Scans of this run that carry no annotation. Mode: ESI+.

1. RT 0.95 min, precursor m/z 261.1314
261.132 100
123.080 17
109.065 13
121.099 13
110.071 12
169.086 10
81.071 8
137.098 7
186.099 6
167.072 5
179.106 5
205.080 5
101.068 5
111.043 5
157.019 5

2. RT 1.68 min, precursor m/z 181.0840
144.057 100
115.055 30
116.062 24
123.080 15
126.046 11
97.968 10
145.057 7
117.065 7
97.066 7
125.060 5
119.084 5
113.964 5
118.941 5
120.080 4
95.084 4
120.009 4

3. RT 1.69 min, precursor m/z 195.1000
116.062 100
115.054 59
151.031 45
144.057 39
135.045 34
143.073 15
125.015 13
107.049 10
117.065 9
137.014 9
178.041 6
118.065 6
179.026 6
119.074 6
189.024 4
137.095 4

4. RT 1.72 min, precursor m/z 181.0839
144.058 100
115.055 69
116.061 61
123.080 11
97.968 6
113.963 5
117.064 5
124.081 4
126.046 4

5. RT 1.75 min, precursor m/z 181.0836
144.057 100
115.054 43
116.062 32
145.060 7
123.081 6
97.967 6
113.963 4

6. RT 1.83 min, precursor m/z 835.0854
214.064 100
622.029 75
216.061 38
623.029 18
197.036 15
151.031 15
199.032 13
196.054 12
179.025 8
215.068 7
154.040 6
198.053 5
217.063 5

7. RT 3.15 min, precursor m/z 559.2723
559.274 100
557.280 56
197.093 19
446.190 13
225.086 13
356.183 10
541.268 10
524.247 9
212.095 8
283.156 6
86.097 6
169.090 6
447.202 5
217.119 5
293.130 5
277.110 5
365.156 5
279.118 5

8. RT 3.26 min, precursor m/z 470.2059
309.136 100
327.146 47
310.138 22
337.128 14
356.152 11
174.091 9
355.141 9
267.121 9
281.139 8
328.149 7
229.105 7
110.072 6
227.086 6
452.207 4
84.082 4
295.128 4
267.086 4
172.077 4

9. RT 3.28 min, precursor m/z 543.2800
543.281 100
430.193 26
225.090 14
526.259 11
484.229 10
395.159 10
297.129 8
240.142 6
345.176 6
226.091 6
540.276 5
356.181 5
267.107 5
296.156 5
525.266 5
110.071 5
197.091 5
371.152 5

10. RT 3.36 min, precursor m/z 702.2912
329.136 100
146.081 81
347.148 52
202.073 44
128.071 34
213.125 29
201.088 17
160.061 15
110.060 13
330.141 11
174.075 9
348.148 8
430.207 8
281.116 7
261.090 6
311.136 6
147.087 6
332.171 6

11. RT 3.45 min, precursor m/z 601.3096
601.308 100
213.123 20
360.160 6
356.182 5
146.082 5
267.124 4
86.096 4
599.287 4
183.078 3
222.108 3
555.233 3
586.304 3
247.076 3
160.061 3
111.047 3
339.181 3
490.216 3
585.286 3

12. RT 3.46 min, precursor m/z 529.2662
529.266 100
416.182 41
398.168 17
311.134 12
267.124 11
295.133 11
466.228 9
384.216 9
283.151 7
353.146 6
424.219 5
136.077 5
372.185 5
124.077 5
182.088 5
269.135 4
112.076 4
141.101 4

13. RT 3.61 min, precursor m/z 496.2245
353.164 100
354.168 20
479.253 11
273.123 5
272.119 5
218.120 4

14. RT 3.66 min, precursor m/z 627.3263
627.327 100
624.036 6
625.309 3
213.123 3
295.117 2
323.157 1
341.161 1
353.157 1
367.175 1
180.105 1
265.138 1
156.076 1
462.206 1
343.118 1
171.116 1
209.082 1
310.185 1
347.117 1

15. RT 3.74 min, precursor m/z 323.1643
164.073 100
136.077 37
124.077 16
182.083 15
165.076 9

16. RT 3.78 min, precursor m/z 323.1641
164.073 100
136.078 50
124.077 18
182.083 16
126.093 8
165.077 8
137.062 5
137.080 4

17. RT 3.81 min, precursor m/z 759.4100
759.410 100

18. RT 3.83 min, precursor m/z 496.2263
353.167 100
354.171 24
180.106 10
452.282 7
110.073 6
272.118 6
156.079 5
338.145 5
496.227 4

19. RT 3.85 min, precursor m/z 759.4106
759.411 100
213.126 1
757.375 1
249.118 1
133.087 1
209.083 1
411.202 1
155.070 1

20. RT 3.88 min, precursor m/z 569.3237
213.127 100
569.324 73
245.099 24
214.130 15
217.104 12
267.162 11
116.073 7
146.066 5

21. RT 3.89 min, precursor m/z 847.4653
847.466 100
133.088 1

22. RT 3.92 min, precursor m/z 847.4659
847.466 100
133.088 1

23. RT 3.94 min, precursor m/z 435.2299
133.088 100
432.219 79
89.061 72
432.723 54
330.141 53
111.046 48
199.101 42
87.045 38
155.073 38
435.224 36
418.169 31
137.062 28
95.051 25
177.116 23
180.106 20
113.062 18
243.129 18
207.059 15

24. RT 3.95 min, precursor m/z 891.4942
891.494 100
133.088 1
89.061 1
243.128 1
287.156 1

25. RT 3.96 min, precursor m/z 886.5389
133.088 100
243.127 57
869.511 52
287.155 48
177.114 46
89.061 38
331.181 34
199.101 27
870.512 27
886.540 23
155.072 20
375.208 16
137.062 14
175.100 11
239.154 11
201.117 10
111.046 9
131.073 9

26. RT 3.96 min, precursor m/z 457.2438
454.233 100
457.243 66
454.734 62
133.088 33
89.061 27
332.106 20
455.237 19
432.222 16
111.045 15
155.072 15
217.108 15
349.190 14
261.136 13
305.163 12
180.106 11
393.217 11
432.723 11
410.206 11

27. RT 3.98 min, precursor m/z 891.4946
891.493 100
133.089 1
177.116 1
89.062 1
213.125 1
287.160 1

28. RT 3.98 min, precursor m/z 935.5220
935.521 100
133.088 2
243.128 1
177.114 1
915.546 1
287.153 1
914.545 1

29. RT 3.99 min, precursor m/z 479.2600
479.255 100
476.247 95
476.749 61
89.061 22
477.249 22
133.089 19
454.234 18
305.163 17
349.190 15
217.108 14
261.136 13
454.735 10
393.217 9
155.073 8
199.099 7
87.046 7
111.045 7
477.750 7

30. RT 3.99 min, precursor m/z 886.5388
133.089 100
177.115 55
243.129 52
287.154 48
331.181 41
869.507 40
886.536 33
89.061 30
375.208 24
155.073 22
199.100 20
870.518 15
134.092 14
213.126 12
137.064 11
95.052 10
175.098 10
219.127 10

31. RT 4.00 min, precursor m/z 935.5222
935.523 100
133.088 2
89.061 1
177.116 1
287.153 1

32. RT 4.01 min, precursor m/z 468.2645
466.300 100
180.107 74
89.062 74
305.162 71
349.191 64
393.219 61
217.109 55
156.080 49
437.245 48
110.073 43
133.088 43
261.137 40
448.287 37
402.281 33
137.062 30
111.045 28
173.082 25
199.099 23

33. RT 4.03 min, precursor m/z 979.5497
979.550 100
133.088 2
177.116 1
89.061 1
287.153 1
243.128 1
958.576 1

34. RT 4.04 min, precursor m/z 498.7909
89.062 100
133.088 79
476.249 47
349.189 46
217.109 45
261.136 43
305.163 42
393.217 39
111.046 38
180.107 36
155.073 32
87.046 27
177.116 27
173.083 26
476.747 24
199.101 23
137.063 22
251.085 21

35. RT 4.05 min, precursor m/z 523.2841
523.283 100
520.275 49
520.777 32
133.089 23
89.062 16
521.275 16
393.217 8
217.109 7
349.190 7
498.261 7
305.164 7
180.106 6
177.116 6
155.073 6
243.128 5
261.136 5
521.778 4
137.064 4

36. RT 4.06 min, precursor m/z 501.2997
133.089 100
89.061 100
498.261 77
498.763 56
111.046 35
155.074 34
180.106 29
87.046 23
499.264 22
137.063 20
349.190 19
177.115 18
305.164 18
243.128 17
195.126 15
199.101 15
99.046 14
287.155 14

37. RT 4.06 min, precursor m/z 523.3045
520.275 100
520.776 64
133.089 35
521.277 32
89.062 31
393.217 16
305.163 15
349.192 14
498.261 14
217.110 12
155.074 11
261.137 11
177.116 10
437.244 10
111.047 9
180.106 8
173.083 8
87.045 8

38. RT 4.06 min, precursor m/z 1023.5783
1023.578 100
133.088 2
177.116 1
243.128 1
89.061 1
287.156 1
1019.618 1
1002.600 1
1020.636 1

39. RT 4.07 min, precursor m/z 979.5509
979.553 100
213.127 3
133.090 2
331.180 2
180.107 2
177.113 1
651.357 1
523.263 1
502.214 1
303.170 1
288.160 1
332.188 1
243.123 1
361.141 1
214.136 1
287.161 1
291.178 1
958.580 1

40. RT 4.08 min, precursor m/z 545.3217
542.288 100
542.791 79
133.089 71
89.061 59
543.290 40
393.218 24
180.105 24
261.139 21
305.164 20
155.073 20
217.109 17
177.116 17
349.191 16
87.046 16
437.244 14
111.047 12
521.273 12
520.277 12

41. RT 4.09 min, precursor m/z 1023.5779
1023.577 100
133.089 2
213.131 1
287.157 1
1019.636 1
134.091 1
375.211 1
1003.597 1
1020.644 1
177.116 1
156.079 1
1002.600 1

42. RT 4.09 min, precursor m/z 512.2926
180.106 100
133.089 81
393.216 66
261.135 62
89.062 57
349.191 51
305.163 50
217.107 33
87.045 32
265.147 30
137.062 29
437.246 29
199.100 26
111.047 25
481.274 21
173.081 21
267.126 20
413.273 20

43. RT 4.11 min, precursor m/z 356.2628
98.098 100
183.189 48
211.185 30
86.098 19
155.121 15
100.114 8
99.102 7
127.125 6
243.176 6
184.192 6
69.072 5

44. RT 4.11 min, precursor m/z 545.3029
545.298 100
133.089 27
542.290 25
89.062 20
542.790 19
543.291 11
349.193 7
393.220 7
180.107 7
177.115 6
111.047 6
437.246 6
155.074 5
261.137 5
305.162 5
137.063 5
217.110 5
243.128 4

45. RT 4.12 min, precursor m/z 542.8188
89.062 100
133.089 85
177.117 41
437.244 35
180.106 35
155.074 33
393.222 31
217.110 26
111.046 25
87.046 22
261.137 21
305.165 21
349.193 20
137.062 20
173.083 18
196.056 17
520.274 17
199.101 17

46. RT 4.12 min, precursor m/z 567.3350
564.303 100
564.804 72
133.088 68
89.062 52
565.303 50
213.128 31
393.218 24
349.191 23
180.106 21
261.136 20
305.164 18
437.246 17
177.116 17
196.059 13
87.046 13
111.046 12
481.270 12
217.110 12

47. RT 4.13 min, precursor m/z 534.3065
278.062 100
280.059 29
279.065 12
180.106 9

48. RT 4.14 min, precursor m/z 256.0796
196.057 100
144.060 22
198.054 22
151.034 17
197.060 10
125.018 10
179.030 7
154.045 4
153.032 4

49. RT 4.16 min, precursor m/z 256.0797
196.057 100
144.060 25
198.054 23
151.034 18
197.060 10
125.018 10
179.030 7
153.031 4
154.046 4

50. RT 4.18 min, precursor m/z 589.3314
589.326 100
133.089 30
586.317 27
89.062 23
586.817 16
393.219 12
437.246 10
177.116 10
87.046 8
261.137 8
305.167 8
481.275 8
180.108 8
349.191 7
587.318 7
111.046 6
155.075 5
217.111 4

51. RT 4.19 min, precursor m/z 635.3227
343.174 100
344.177 23
635.322 20
510.235 6
467.252 5
633.354 5
511.242 4

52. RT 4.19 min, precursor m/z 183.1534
72.082 100
136.078 37
123.085 14
95.088 13
91.057 13
93.073 7
119.089 6
73.084 6
116.976 5
137.085 4
97.971 4
131.978 4

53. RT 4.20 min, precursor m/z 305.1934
180.106 100
124.079 20
138.094 16
245.172 14
166.090 12
181.110 10
108.083 10
120.084 8
162.096 8
121.092 7
259.163 6
95.088 5

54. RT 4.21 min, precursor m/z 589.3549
133.089 100
89.061 89
180.107 56
177.117 35
586.325 26
586.821 21
87.046 18
349.192 18
437.250 18
587.322 17
155.073 16
305.168 16
95.052 16
137.063 13
111.046 11
393.220 10
131.072 9
287.154 9

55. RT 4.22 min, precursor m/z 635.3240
343.174 100
344.181 88
469.269 17
635.324 15
345.185 15
512.251 14
633.354 9

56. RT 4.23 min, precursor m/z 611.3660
467.254 100
344.181 67
591.331 56
343.173 54
466.245 50
609.341 47
468.256 36
133.089 26
180.107 22
345.186 22
592.337 17
89.062 17
485.265 17
342.166 16
608.331 15
484.260 14
470.273 14
486.267 12

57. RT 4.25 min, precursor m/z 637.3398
344.182 100
343.175 43
637.340 38
345.186 22
469.270 16
512.253 14
470.274 6
513.257 4

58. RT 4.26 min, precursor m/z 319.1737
148.079 100
166.091 68
194.086 53
176.075 16
134.063 16
149.085 11
135.071 9
167.093 6
195.089 6
136.079 6
259.151 6
106.068 6
124.079 4

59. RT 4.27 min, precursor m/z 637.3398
344.182 100
343.175 41
637.339 38
345.185 21
469.269 18
512.252 13
470.272 5
513.255 4

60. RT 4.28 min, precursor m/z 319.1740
148.079 100
166.090 79
194.086 57
134.063 17
176.075 15
149.082 14
135.069 9
106.067 8
124.079 8
259.150 8
195.089 7
132.084 6
167.093 5
180.107 4

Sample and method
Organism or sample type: Homo sapiens
Instrument: maXis
Study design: Untargeted LC-MS/MS of human fecal swab extracts to test swab collection and wash extraction for a feeding study. Samples are fecal swabs, run with extraction blanks and standard mixes.
Sample: extract: 90% ethanol, resuspended in 50% methanol; material: feces (swab extract); method: C18 RP-UHPLC, positive ESI, Bruker maXis Impact HD
Study: feeding study
Tags: human, fecal, swab wash test
